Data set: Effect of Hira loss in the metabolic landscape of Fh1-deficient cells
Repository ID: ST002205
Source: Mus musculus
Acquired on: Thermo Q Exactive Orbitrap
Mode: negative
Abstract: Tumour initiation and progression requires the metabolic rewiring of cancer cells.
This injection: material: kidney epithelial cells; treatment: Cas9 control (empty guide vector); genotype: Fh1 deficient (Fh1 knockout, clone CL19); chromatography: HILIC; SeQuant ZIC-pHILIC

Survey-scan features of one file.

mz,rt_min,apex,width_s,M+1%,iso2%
257.078,3.61,1.9e5,37,-,-
140.011,3.61,8.3e4,19,-,-
80.917,3.63,2.5e5,70,-,-
158.959,3.63,8.2e4,8,-,-
303.001,3.65,2.2e5,45,27,-
166.062,3.65,1.0e5,19,-,-
219.186,3.65,7.6e4,9,-,-
125.900,3.67,1.3e5,13,-,-
328.046,3.67,9.0e4,12,-,-
156.989,3.69,1.7e5,8,-,-
268.947,3.69,1.5e5,8,-,-
145.124,3.69,1.2e5,37,-,-
79.956,3.69,7.8e4,10,-,-
85.029,3.71,3.3e5,6,-,-
235.040,3.73,1.4e5,10,-,-
226.084,3.73,1.2e5,15,-,-
125.900,3.73,1.1e5,8,-,-
93.035,3.79,1.0e6,5,-,-
356.172,3.79,9.6e4,17,-,-
79.956,3.81,8.7e4,8,-,-
219.187,3.81,8.6e4,7,-,-
273.077,3.83,5.0e5,10,-,-
237.092,3.83,1.3e5,23,-,-
224.763,3.83,8.0e4,19,-,-
237.951,3.83,7.0e4,10,-,-
313.932,3.85,4.0e5,14,-,-
222.765,3.85,1.3e5,15,-,-
223.134,3.85,9.4e4,17,-,-
484.165,3.85,8.5e4,7,-,-
93.019,3.85,7.6e4,32,-,-
314.931,3.85,7.2e4,10,-,-
235.954,3.87,8.8e5,16,-,-
444.200,3.87,6.5e5,15,24,-
213.013,3.87,4.0e5,15,-,-
247.094,3.87,1.2e5,10,-,-
236.954,3.87,9.6e4,14,-,-
300.121,3.87,9.3e4,10,-,-
374.110,3.87,7.4e4,9,-,-
99.022,3.87,7.1e4,32,-,-
85.029,3.89,3.6e5,15,-,-
191.031,3.89,2.3e5,12,-,-
137.025,3.89,8.6e4,19,-,-
280.079,3.90,5.8e5,10,-,-
130.082,3.90,2.3e5,3,-,-
449.179,3.90,1.5e5,12,-,-
125.901,3.92,1.6e5,12,-,-
382.207,3.92,1.2e5,7,-,-
641.174,3.92,1.2e5,14,-,-
219.088,3.92,1.1e5,14,-,-
465.189,3.92,8.9e4,8,-,-
187.098,3.92,8.8e4,20,-,-
150.017,3.94,4.6e5,18,-,-
131.085,3.94,2.4e5,12,-,-
194.119,3.94,1.6e5,10,-,-
73.029,3.96,4.9e5,49,-,-
128.043,3.96,3.7e5,13,-,-
158.082,3.96,3.0e5,12,-,-
490.149,3.96,2.8e5,15,-,-
510.247,3.96,1.8e5,16,-,-
92.022,3.96,1.5e5,34,-,-
701.236,3.96,1.4e5,8,-,-
218.081,3.96,1.2e5,9,-,-
148.041,3.96,1.2e5,8,-,-
141.075,3.96,1.2e5,74,-,-
317.125,3.96,1.2e5,8,-,-
122.033,3.96,1.0e5,41,-,-
379.979,3.98,2.7e5,18,-,-
550.213,3.98,2.3e5,17,-,-
85.004,3.98,1.3e5,34,-,-
167.054,3.98,1.1e5,18,-,-
418.188,3.98,1.1e5,12,-,-
366.168,3.98,9.1e4,9,-,-
129.033,4.00,9.6e5,9,-,-
227.961,4.00,3.9e5,15,-,-
130.083,4.00,3.2e5,10,-,-
297.010,4.00,2.5e5,13,-,-
391.049,4.00,1.8e5,10,-,-
430.085,4.00,1.5e5,10,-,-
303.001,4.02,3.0e5,17,-,-
299.008,4.02,2.2e5,14,-,-
169.066,4.02,1.2e5,9,-,-
327.998,4.02,1.0e5,12,-,-
260.130,4.02,1.0e5,10,-,-
428.172,4.02,9.9e4,7,-,-
130.048,4.02,7.3e4,13,-,-
111.020,4.04,9.3e5,7,-,-
249.171,4.04,2.2e5,145,-,-
340.128,4.04,2.1e5,14,-,-
82.030,4.04,2.0e5,21,-,-
128.052,4.04,1.7e5,9,-,-
357.098,4.04,1.3e5,10,-,-
199.073,4.04,9.4e4,16,-,-
129.033,4.06,7.6e5,7,-,-
128.020,4.06,1.8e5,14,-,-
128.050,4.06,1.4e5,14,-,-
131.010,4.06,1.1e5,8,-,-
210.077,4.06,1.1e5,13,-,-
362.715,4.06,9.8e4,6,-,-
368.108,4.06,9.0e4,9,-,-
126.905,4.08,1.0e6,8,-,-
